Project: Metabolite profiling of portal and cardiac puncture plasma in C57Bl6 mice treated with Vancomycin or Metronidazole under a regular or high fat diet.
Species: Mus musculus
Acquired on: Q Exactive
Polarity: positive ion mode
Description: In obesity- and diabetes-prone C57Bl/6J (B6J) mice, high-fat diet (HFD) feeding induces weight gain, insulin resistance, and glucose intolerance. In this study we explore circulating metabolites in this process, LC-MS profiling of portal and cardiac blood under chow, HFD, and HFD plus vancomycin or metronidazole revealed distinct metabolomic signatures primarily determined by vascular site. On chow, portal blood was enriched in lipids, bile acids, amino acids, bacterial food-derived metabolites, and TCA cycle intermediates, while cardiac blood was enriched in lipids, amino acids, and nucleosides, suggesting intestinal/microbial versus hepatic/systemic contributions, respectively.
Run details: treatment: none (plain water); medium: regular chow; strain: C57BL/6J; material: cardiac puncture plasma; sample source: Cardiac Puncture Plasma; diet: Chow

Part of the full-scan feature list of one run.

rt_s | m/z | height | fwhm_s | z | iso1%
415 | 139.122 | 2.3e5 | 10 | - | -
415 | 145.169 | 2.0e5 | 10 | 1 | 15
415 | 171.184 | 4.0e5 | 10 | 1 | 12
415 | 286.222 | 3.8e5 | 3 | 1 | 16
415 | 124.086 | 3.7e5 | 10 | - | -
415 | 146.164 | 3.5e5 | 12 | - | -
416 | 128.081 | 1.0e6 | 3 | 1 | 7
416 | 72.080 | 5.6e5 | 1 | - | -
416 | 368.277 | 2.0e5 | 3 | 1 | 23
416 | 158.153 | 5.0e5 | 3 | 1 | 12
416 | 155.010 | 3.8e5 | 3 | - | -
416 | 83.060 | 3.4e5 | 9 | - | -
416 | 193.138 | 3.1e5 | 4 | - | -
416 | 167.153 | 2.8e5 | 36 | 1 | 12
417 | 81.017 | 4.1e5 | 16 | - | -
417 | 288.153 | 5.1e5 | 5 | - | -
417 | 198.184 | 4.5e5 | 37 | - | -
417 | 347.297 | 4.1e5 | 3 | 1 | 26
418 | 365.277 | 6.9e5 | 5 | - | -
418 | 608.381 | 4.1e5 | 4 | - | -
418 | 274.095 | 3.5e5 | 5 | - | -
418 | 221.091 | 2.0e5 | 2 | - | -
418 | 136.075 | 1.1e6 | 4 | - | -
418 | 226.044 | 8.5e5 | 4 | 1 | 10
418 | 123.043 | 2.2e5 | 2 | - | -
418 | 308.125 | 3.2e5 | 4 | - | -
418 | 613.335 | 3.0e5 | 2 | - | -
418 | 160.072 | 1.8e5 | 3 | - | -
418 | 165.054 | 1.9e6 | 3 | 1 | 13
418 | 154.122 | 3.8e5 | 3 | - | -
418 | 100.075 | 2.4e5 | 34 | - | -
418 | 151.130 | 2.3e5 | 2 | - | -
418 | 187.021 | 2.0e5 | 5 | - | -
418 | 362.017 | 1.9e5 | 4 | - | -
419 | 90.976 | 5.9e5 | 11 | - | -
419 | 209.104 | 4.5e5 | 5 | - | -
419 | 391.281 | 2.9e5 | 36 | - | -
419 | 150.127 | 1.8e6 | 4 | - | -
419 | 194.127 | 6.6e5 | 5 | - | -
420 | 692.400 | 9.1e5 | 4 | 1 | 38
420 | 234.156 | 1.3e6 | 5 | 1 | 12
420 | 229.201 | 1.8e5 | 4 | - | -
420 | 163.132 | 6.7e5 | 39 | - | -
420 | 697.355 | 5.5e5 | 4 | 1 | 46
420 | 355.217 | 5.5e5 | 3 | 2 | 38
421 | 346.704 | 2.1e5 | 2 | 2 | 53
421 | 185.164 | 7.8e5 | 3 | - | -
421 | 239.147 | 2.4e5 | 34 | - | -
421 | 158.963 | 2.3e5 | 6 | - | -
421 | 261.129 | 2.2e5 | 4 | - | -
421 | 87.055 | 2.1e5 | 4 | - | -
421 | 273.252 | 3.3e5 | 4 | 1 | 21
421 | 103.130 | 2.4e5 | 24 | - | -
421 | 344.277 | 2.2e5 | 3 | 1 | 21
422 | 139.122 | 2.4e5 | 22 | - | -
422 | 173.200 | 2.4e5 | 24 | - | -
422 | 130.086 | 9.4e5 | 1 | - | -
422 | 217.103 | 3.8e5 | 10 | - | -
422 | 86.096 | 5.0e5 | 1 | - | -
422 | 100.111 | 1.9e5 | 22 | - | -
422 | 116.081 | 6.3e5 | 1 | 1 | 5
422 | 135.101 | 2.6e5 | 36 | - | -
423 | 160.107 | 8.0e5 | 3 | 1 | 7
423 | 173.077 | 5.2e5 | 5 | 1 | 7
423 | 90.976 | 5.0e5 | 8 | - | -
423 | 143.154 | 3.8e5 | 23 | 1 | 9
423 | 145.169 | 2.1e5 | 23 | - | -
423 | 90.091 | 4.3e5 | 4 | 1 | 6
424 | 133.104 | 2.2e6 | 1 | - | -
424 | 146.979 | 3.8e5 | 6 | - | -
425 | 192.158 | 5.7e5 | 4 | - | -
425 | 244.052 | 2.2e5 | 5 | 1 | 6
425 | 780.544 | 2.7e5 | 4 | - | -
426 | 133.098 | 3.6e5 | 3 | - | -
426 | 312.038 | 3.3e5 | 5 | 1 | 6
426 | 237.085 | 2.7e5 | 4 | - | -
426 | 102.127 | 2.8e6 | 1 | - | -
426 | 87.099 | 8.6e5 | 3 | - | -
426 | 329.140 | 4.9e5 | 4 | 1 | 14
426 | 397.127 | 2.8e5 | 3 | - | -
426 | 482.216 | 2.6e5 | 3 | - | -
426 | 173.128 | 2.0e5 | 3 | - | -
427 | 118.097 | 3.0e5 | 4 | - | -
427 | 116.143 | 1.9e5 | 5 | - | -
427 | 148.042 | 4.1e5 | 1 | - | -
428 | 102.127 | 2.9e6 | 3 | - | -
429 | 189.086 | 8.6e5 | 4 | 1 | 12
429 | 783.630 | 4.4e5 | 5 | 1 | 59
429 | 211.068 | 2.5e5 | 5 | - | -
429 | 799.662 | 1.1e6 | 6 | - | -
429 | 652.406 | 3.4e5 | 4 | 1 | 29
430 | 148.042 | 2.2e6 | 6 | - | -
430 | 104.052 | 8.2e5 | 1 | - | -
430 | 377.732 | 3.8e5 | 4 | - | -
430 | 166.052 | 7.5e5 | 6 | - | -
430 | 736.427 | 6.3e5 | 4 | 1 | 37
430 | 170.024 | 2.5e5 | 6 | - | -
430 | 102.127 | 2.9e6 | 2 | - | -
431 | 104.052 | 8.1e5 | 1 | 1 | 5
431 | 133.031 | 2.6e6 | 1 | 1 | 6
